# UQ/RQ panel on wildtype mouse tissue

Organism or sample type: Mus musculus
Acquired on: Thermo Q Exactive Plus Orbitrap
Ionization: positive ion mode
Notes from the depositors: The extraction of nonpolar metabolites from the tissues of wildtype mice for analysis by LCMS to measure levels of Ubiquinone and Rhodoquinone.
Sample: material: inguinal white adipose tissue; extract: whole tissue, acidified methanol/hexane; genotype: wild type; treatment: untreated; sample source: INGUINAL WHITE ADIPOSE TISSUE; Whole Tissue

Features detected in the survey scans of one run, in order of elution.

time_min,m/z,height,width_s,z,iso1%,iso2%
9.71,818.6,1.3e4,3,-,-,-
9.71,650.6,1.3e4,2,-,-,-
9.71,656.7,1.3e4,1,-,-,-
9.71,671.7,1.3e4,2,-,-,-
9.71,683.5,1.1e4,2,-,-,-
9.71,619.4,1.0e4,1,-,-,-
9.71,670.7,8.8e3,2,-,-,-
9.72,622.7,3.2e4,2,-,-,-
9.72,812.6,2.6e4,2,-,-,-
9.72,612.7,2.1e4,1,-,-,-
9.72,707.7,2.0e4,1,-,-,-
9.72,938.7,1.9e4,1,-,-,-
9.72,834.6,1.9e4,6,-,-,-
9.72,706.7,1.7e4,3,-,-,-
9.72,630.8,1.4e4,1,-,-,-
9.72,654.8,1.4e4,2,-,-,-
9.72,697.7,1.4e4,2,-,-,-
9.72,618.8,1.4e4,3,-,-,-
9.72,792.7,1.4e4,2,-,-,-
9.72,643.7,1.3e4,2,-,-,-
9.72,772.6,1.3e4,3,-,-,-
9.72,704.7,1.1e4,1,-,-,-
9.72,728.7,1.1e4,2,-,-,-
9.72,609.7,1.1e4,2,-,-,-
9.72,755.7,1.1e4,3,-,-,-
9.72,737.7,1.0e4,2,-,-,-
9.72,645.7,9.9e3,2,1,57,-
9.72,653.7,9.5e3,2,-,-,-
9.72,667.7,9.2e3,2,-,-,-
9.72,920.7,3.1e4,1,-,-,-
9.72,613.7,2.3e4,1,-,-,-
9.72,680.7,1.9e4,2,-,-,-
9.72,716.7,1.8e4,1,-,-,-
9.72,685.4,1.8e4,3,1,69,-
9.72,653.6,1.7e4,1,-,-,-
9.72,798.6,1.7e4,2,-,-,-
9.72,699.8,1.5e4,1,-,-,-
9.72,826.6,1.5e4,3,-,-,-
9.72,674.7,1.4e4,2,-,-,-
9.72,808.6,1.4e4,5,-,-,-
9.72,602.8,1.4e4,1,-,-,-
9.72,804.6,1.3e4,2,-,-,-
9.72,766.6,1.2e4,2,-,-,-
9.72,730.7,1.2e4,4,-,-,-
9.72,616.8,1.2e4,2,-,-,-
9.72,682.7,1.2e4,3,-,-,-
9.72,615.7,1.2e4,2,-,-,-
9.72,780.6,1.1e4,4,-,-,-
9.72,741.7,1.1e4,2,-,-,-
9.72,628.7,1.1e4,2,-,-,-
9.72,695.6,1.1e4,5,-,-,-
9.72,763.6,1.1e4,2,-,-,-
9.72,644.7,1.0e4,1,-,-,-
9.72,736.7,9.7e3,2,-,-,-
9.72,753.7,8.8e3,2,-,-,-
9.72,632.8,4.4e4,2,1,62,-
9.72,631.8,3.3e4,1,-,-,-
9.72,623.7,3.0e4,2,-,-,-
9.72,636.8,2.5e4,2,1,43,-
9.72,624.7,2.3e4,2,-,-,-
9.72,688.7,2.2e4,1,-,-,-
9.72,606.8,2.2e4,2,-,-,-
9.72,657.7,2.2e4,1,-,-,-
9.72,700.8,1.9e4,2,1,69,-
9.72,717.7,1.6e4,2,-,-,-
9.72,705.7,1.6e4,2,-,-,-
9.72,681.7,1.6e4,2,-,-,-
9.72,666.7,1.5e4,1,1,65,-
9.72,687.7,1.5e4,2,-,-,-
9.72,715.7,1.4e4,3,-,-,-
9.72,738.7,1.3e4,1,-,-,-
9.72,629.7,1.2e4,2,-,-,-
9.72,765.7,1.1e4,2,-,-,-
9.72,852.7,1.1e4,3,-,-,-
9.72,876.7,1.1e4,6,-,-,-
9.72,620.7,1.0e4,1,-,-,-
9.72,731.7,9.2e3,3,-,-,-
9.72,623.4,8.8e3,3,-,-,-
9.72,921.8,3.9e4,2,-,-,-
9.72,658.7,2.9e4,2,1,66,-
9.72,621.8,2.8e4,2,1,29,-
9.72,690.7,2.5e4,2,1,26,-
9.72,689.7,2.4e4,1,-,-,-
9.72,625.8,2.2e4,2,-,-,-
9.72,657.9,2.0e4,2,-,-,-
9.72,647.7,1.9e4,1,-,-,-
9.72,830.6,1.8e4,3,-,-,-
9.72,604.7,1.7e4,2,-,-,-
9.72,611.7,1.7e4,2,-,-,-
9.72,848.6,1.6e4,2,-,-,-
9.72,661.8,1.6e4,1,-,-,-
9.72,701.4,1.5e4,2,-,-,-
9.72,828.6,1.5e4,2,-,-,-
9.72,642.7,1.5e4,1,-,-,-
9.72,824.6,1.4e4,3,-,-,-
9.72,757.7,1.4e4,1,-,-,-
9.72,641.7,1.3e4,2,-,-,-
9.72,672.7,1.3e4,1,-,-,-
9.72,806.6,1.3e4,4,-,-,-
9.72,711.7,1.3e4,2,-,-,-
9.72,733.6,9.5e3,1,-,-,-
9.73,652.5,1.9e4,1,-,-,-
9.73,627.8,1.9e4,1,-,-,-
9.73,692.7,1.8e4,2,-,-,-
9.73,751.6,1.6e4,2,-,-,-
9.73,660.7,1.5e4,2,-,-,-
9.73,694.7,1.4e4,2,-,-,-
9.73,699.7,1.3e4,1,-,-,-
9.73,725.7,1.3e4,2,-,-,-
9.73,665.7,1.3e4,1,-,-,-
9.73,739.7,1.3e4,2,-,-,-
9.73,703.7,1.2e4,1,-,-,-
9.73,713.7,1.2e4,2,-,-,-
9.73,745.7,1.2e4,1,-,-,-
9.73,670.8,1.2e4,1,-,-,-
9.73,655.7,1.1e4,2,-,-,-
9.73,794.7,1.1e4,1,-,-,-
9.73,746.6,1.0e4,6,-,-,-
9.73,609.7,9.9e3,4,-,-,-
9.73,601.6,2.8e4,1,-,-,-
9.73,658.0,2.0e4,1,-,-,-
9.73,764.7,1.5e4,2,-,-,-
9.73,628.8,1.5e4,2,-,-,-
9.73,794.6,1.5e4,2,-,-,-
9.73,718.7,1.5e4,3,1,73,-
9.73,616.8,1.4e4,1,-,-,-
9.73,629.8,1.3e4,1,-,-,-
9.73,744.7,1.3e4,2,-,-,-
9.73,936.7,1.3e4,2,-,-,-
9.73,671.7,1.2e4,1,-,-,-
9.73,774.7,1.1e4,2,-,-,-
9.73,720.7,1.1e4,2,-,-,-
9.73,664.7,1.1e4,2,-,-,-
9.73,767.7,1.0e4,1,-,-,-
9.73,762.7,9.8e3,1,-,-,-
9.73,712.6,9.7e3,3,-,-,-
9.73,615.1,9.6e3,2,-,-,-
9.73,657.0,8.8e3,3,-,-,-
9.73,626.8,2.5e4,2,-,-,-
9.73,691.7,2.0e4,2,-,-,-
9.73,640.7,1.7e4,1,-,-,-
9.73,846.6,1.6e4,2,-,-,-
9.73,617.8,1.6e4,2,-,-,-
9.73,630.8,1.5e4,1,-,-,-
9.73,775.7,1.4e4,1,-,-,-
9.73,702.7,1.3e4,2,-,-,-
9.73,608.8,1.3e4,3,-,-,-
9.73,756.7,1.2e4,2,-,-,-
9.73,675.5,1.2e4,8,-,-,-
9.73,722.7,1.1e4,1,-,-,-
9.73,723.7,1.1e4,1,-,-,-
9.73,655.7,1.1e4,2,-,-,-
9.73,600.8,9.3e3,2,-,-,-
9.73,760.7,2.1e4,1,-,-,-
9.73,862.6,1.5e4,2,-,-,-
9.73,860.7,1.4e4,4,-,-,-
9.73,863.7,1.4e4,2,-,-,-
9.73,620.8,1.4e4,1,-,-,-
9.73,776.7,1.2e4,1,-,-,-
9.73,888.8,1.2e4,2,-,-,-
9.73,773.7,1.2e4,2,-,-,-
9.73,778.6,1.2e4,3,-,-,-
9.73,698.7,1.2e4,2,-,-,-
9.73,610.7,1.1e4,2,-,-,-
9.73,650.7,9.6e3,1,-,-,-
9.73,634.4,9.0e3,1,-,-,-
9.74,603.7,4.0e4,1,1,42,-
9.74,641.4,1.7e4,1,-,-,-
9.74,709.7,1.6e4,2,-,-,-
9.74,708.7,1.6e4,2,-,-,-
9.74,669.4,1.5e4,4,-,-,-
9.74,626.9,1.5e4,1,-,-,-
9.74,639.7,1.4e4,2,-,-,-
9.74,724.7,1.3e4,2,-,-,-
9.74,685.7,1.1e4,3,-,-,-
9.74,928.8,9.8e3,5,-,-,-
9.74,740.7,9.7e3,3,-,-,-
9.74,738.7,9.5e3,1,-,-,-
9.74,639.4,8.7e3,2,-,-,-
9.74,664.5,2.7e4,4,1,51,-
9.74,677.7,1.5e4,1,-,-,-
9.74,873.7,1.4e4,3,1,72,-
9.74,732.6,9.2e3,5,-,-,-
9.74,920.7,1.8e4,1,-,-,-
9.74,839.7,1.7e4,1,-,-,-
9.74,823.7,1.1e4,1,-,-,-
9.74,619.8,1.1e4,2,-,-,-
9.74,615.8,1.0e4,2,-,-,-
9.74,663.5,3.7e4,2,-,-,-
9.74,869.7,3.7e4,2,1,79,-
9.74,853.7,2.2e4,1,-,-,-
9.74,625.4,2.1e4,4,-,-,-
9.74,879.8,1.9e4,2,-,-,-
9.74,900.8,1.6e4,2,1,57,-
9.74,617.5,1.3e4,1,1,45,-
9.74,759.6,1.1e4,3,-,-,-
9.74,608.8,1.1e4,2,-,-,-
9.74,600.5,8.9e3,2,-,-,-
9.74,890.7,8.8e3,1,-,-,-
9.75,881.7,1.8e4,1,1,61,-
